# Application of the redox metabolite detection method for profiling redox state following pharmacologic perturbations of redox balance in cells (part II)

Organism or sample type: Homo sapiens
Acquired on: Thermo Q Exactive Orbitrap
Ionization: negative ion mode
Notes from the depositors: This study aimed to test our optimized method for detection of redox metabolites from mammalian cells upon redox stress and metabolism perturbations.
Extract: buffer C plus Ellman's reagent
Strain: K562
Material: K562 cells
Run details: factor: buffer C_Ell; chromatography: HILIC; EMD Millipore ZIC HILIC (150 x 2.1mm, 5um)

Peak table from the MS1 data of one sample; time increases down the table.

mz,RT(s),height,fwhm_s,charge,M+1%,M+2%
136.892,9,6.1e4,7,-,-,-
128.035,14,3.8e5,23,-,-,-
143.108,15,6.4e5,10,-,-,-
115.076,15,3.4e5,7,-,-,-
89.024,15,2.8e5,15,-,-,-
100.986,23,4.1e5,87,-,-,-
89.024,23,2.2e5,8,-,-,-
81.046,29,7.0e5,11,-,-,-
143.108,29,6.4e5,8,-,-,-
115.076,33,3.6e5,9,-,-,-
135.971,33,3.4e5,6,-,-,-
91.022,39,9.0e5,29,-,-,-
143.108,39,6.2e5,11,-,-,-
121.030,39,3.0e5,8,-,-,-
128.035,41,3.7e5,9,-,-,-
143.108,50,6.2e5,14,-,-,-
115.077,51,3.5e5,8,-,-,-
76.970,51,1.5e5,55,-,-,-
117.929,57,5.3e5,11,-,-,-
290.945,59,8.7e4,23,-,-,-
194.906,59,7.8e5,41,-,-,-
134.895,59,4.6e5,20,-,-,-
121.030,59,3.1e5,35,-,-,-
136.892,59,1.4e5,20,-,-,-
135.895,59,6.2e4,12,-,-,-
146.966,61,3.9e5,52,-,-,-
114.934,61,3.0e5,39,-,-,-
178.903,61,3.0e5,39,-,-,-
118.927,61,1.9e5,41,-,-,-
256.847,61,1.2e5,9,-,-,-
86.000,61,1.2e5,52,-,-,-
201.906,61,1.0e5,14,-,-,-
133.945,61,1.0e5,26,-,-,-
161.914,61,8.6e4,14,-,-,-
99.926,61,8.2e4,48,-,-,-
128.035,63,3.8e5,26,-,-,-
138.911,63,3.4e5,39,-,-,-
89.024,63,2.5e5,57,-,-,-
244.875,63,1.8e5,42,-,-,-
216.854,63,1.3e5,17,-,-,-
195.906,63,1.3e5,41,-,-,-
156.921,63,1.1e5,35,-,-,-
194.877,63,7.0e4,28,-,-,-
272.883,63,6.8e4,14,-,-,-
260.849,64,7.9e4,42,-,-,-
316.891,65,9.7e4,41,-,-,-
284.868,65,9.4e4,42,1,12,-
143.108,70,6.5e5,18,-,-,-
91.022,74,8.8e5,7,-,-,-
81.046,74,7.1e5,11,-,-,-
81.046,87,6.6e5,11,-,-,-
143.916,87,9.2e4,59,-,-,-
73.029,89,3.6e5,32,-,-,-
883.540,96,9.9e5,9,1,61,-
834.532,96,7.5e5,11,-,-,-
836.548,96,7.3e5,13,-,-,-
887.569,96,6.1e5,11,1,35,-
287.143,96,4.6e5,10,2,25,-
745.506,96,4.5e5,13,-,-,-
833.523,96,4.1e5,11,-,-,-
786.534,96,3.8e5,9,-,-,-
911.569,96,3.7e5,9,-,-,-
909.555,96,3.4e5,11,-,-,-
465.305,96,2.7e5,7,1,35,-
793.508,96,2.5e5,9,-,-,-
463.265,96,2.0e5,6,2,48,-
857.524,96,1.8e5,9,-,-,-
799.554,96,1.8e5,9,-,-,-
867.522,96,1.6e5,9,-,-,-
795.522,96,1.4e5,9,-,-,-
416.762,96,1.3e5,6,2,48,-
392.761,96,1.0e5,6,-,-,-
393.770,96,9.9e4,5,-,-,-
426.969,96,9.7e4,10,-,-,-
394.271,96,8.9e4,6,-,-,-
619.219,96,7.4e4,8,-,-,-
647.250,96,6.1e4,8,-,-,-
462.257,97,8.8e4,8,2,70,-
480.225,97,5.5e4,6,-,-,-
835.537,98,7.5e5,11,-,-,-
746.516,98,7.5e5,13,-,-,-
764.525,98,6.7e5,13,-,-,-
945.360,98,4.9e5,9,1,65,-
788.553,98,4.5e5,13,1,37,-
760.520,98,4.3e5,9,-,-,-
762.514,98,3.9e5,11,1,66,-
720.501,98,3.8e5,11,1,61,-
772.532,98,2.9e5,9,-,-,-
280.135,98,2.8e5,6,2,32,-
961.338,98,2.7e5,9,-,-,-
889.585,98,2.5e5,11,-,-,-
223.029,98,2.2e5,20,-,-,-
313.079,98,2.1e5,10,-,-,-
859.540,98,1.9e5,9,-,-,-
429.374,98,1.2e5,7,-,-,-
379.754,98,1.2e5,4,-,-,-
684.267,98,1.0e5,6,-,-,-
473.283,98,1.0e5,6,-,-,-
449.751,98,9.8e4,6,2,41,-
272.621,98,9.6e4,6,-,-,-
393.375,98,9.1e4,6,-,-,-
508.474,98,8.0e4,5,-,-,-
417.769,98,7.5e4,8,2,67,-
286.135,98,7.2e4,3,-,-,-
381.232,99,1.9e5,9,-,-,-
469.285,99,5.8e4,6,-,-,-
866.561,100,9.6e5,13,-,-,-
842.561,100,9.6e5,17,1,49,-
844.577,100,9.2e5,17,1,50,-
722.517,100,8.6e5,15,1,38,15
534.490,100,6.9e5,9,1,37,-
892.577,100,5.7e5,15,-,-,-
894.592,100,5.1e5,13,1,67,-
870.592,100,4.9e5,13,1,59,-
714.512,100,4.8e5,13,1,47,-
337.206,100,4.6e5,9,1,15,-
239.060,100,4.5e5,19,-,-,-
365.343,100,3.6e5,6,-,-,-
840.547,100,3.2e5,19,-,-,-
441.253,100,2.6e5,8,-,-,-
509.288,100,2.1e5,15,-,-,-
698.562,100,2.0e5,8,1,38,-
854.597,100,1.9e5,9,-,-,-
410.001,100,1.9e5,5,-,-,-
337.311,100,1.6e5,8,-,-,-
465.290,100,1.5e5,10,1,35,-
850.567,100,1.4e5,6,-,-,-
321.175,100,1.4e5,3,-,-,-
485.279,100,1.4e5,8,1,39,-
672.500,100,1.4e5,13,-,-,-
529.305,100,1.3e5,6,-,-,-
321.211,100,1.3e5,8,-,-,-
438.991,100,1.2e5,8,-,-,-
425.259,100,1.1e5,9,-,-,-
266.119,100,9.7e4,6,-,-,-
697.295,100,8.5e4,6,1,59,-
562.522,100,8.4e4,4,-,-,-
573.333,100,7.6e4,4,-,-,-
467.304,100,7.5e4,5,-,-,-
461.365,100,7.4e4,4,-,-,-
434.237,100,6.8e4,4,-,-,-
301.217,100,6.5e4,9,-,-,-
341.197,100,5.5e4,6,-,-,-
330.252,100,5.4e4,6,-,-,-
644.601,101,4.4e5,8,1,29,-
388.156,101,4.0e5,14,-,-,-
367.359,101,1.4e5,9,-,-,-
698.518,101,1.2e5,23,-,-,-
716.527,102,6.7e5,45,1,35,-
397.227,102,6.4e5,7,1,25,-
778.566,102,4.9e5,28,1,53,-
738.496,102,4.9e5,8,-,-,-
297.153,102,4.9e5,9,-,-,-
806.560,102,4.8e5,19,-,-,-
279.233,102,4.1e5,11,1,14,-
259.111,102,4.1e5,10,-,-,-
91.178,102,4.0e5,19,-,-,-
688.497,102,3.8e5,17,1,20,-
274.124,102,3.6e5,8,2,23,-
388.253,102,3.5e5,11,-,-,-
776.553,102,3.4e5,13,-,-,-
673.485,102,3.0e5,37,1,62,-
309.280,102,2.7e5,9,-,-,-
91.176,102,2.6e5,13,-,-,-
805.584,102,2.3e5,9,-,-,-
671.468,102,2.3e5,16,1,60,-
646.616,102,1.9e5,4,1,23,-
311.296,102,1.7e5,8,-,-,-
449.250,102,1.7e5,10,-,-,-
689.478,102,1.6e5,8,1,44,-
339.327,102,1.2e5,8,-,-,-
323.082,102,1.2e5,6,-,-,-
293.143,102,1.1e5,4,-,-,-
327.180,102,9.2e4,9,-,-,-
225.133,102,8.1e4,5,-,-,-
327.233,104,4.0e5,9,-,-,-
343.171,104,1.4e5,11,-,-,-
456.964,104,1.3e5,4,-,-,-
241.217,104,7.0e5,12,-,-,-
761.550,104,4.9e5,19,-,-,-
224.002,104,4.6e5,11,-,-,-
699.500,104,4.3e5,21,-,-,-
259.985,104,3.4e5,12,-,-,-
312.172,104,3.3e5,10,-,-,-
297.244,104,3.1e5,11,-,-,-
382.998,104,2.6e5,13,-,-,-
185.969,104,2.5e5,23,-,-,-
645.452,104,2.1e5,14,-,-,-
752.551,104,2.1e5,9,-,-,-
91.288,104,2.1e5,13,-,-,-
337.013,104,2.0e5,7,-,-,-
303.233,104,1.8e5,8,-,-,-
267.233,104,1.6e5,13,-,-,-
417.338,104,1.5e5,17,-,-,-
298.247,104,1.5e5,4,-,-,-
324.291,104,1.3e5,10,-,-,-
269.212,104,1.2e5,6,-,-,-
269.249,106,3.8e5,13,-,-,-
369.981,106,1.6e5,8,-,-,-
394.007,106,7.2e4,8,-,-,-
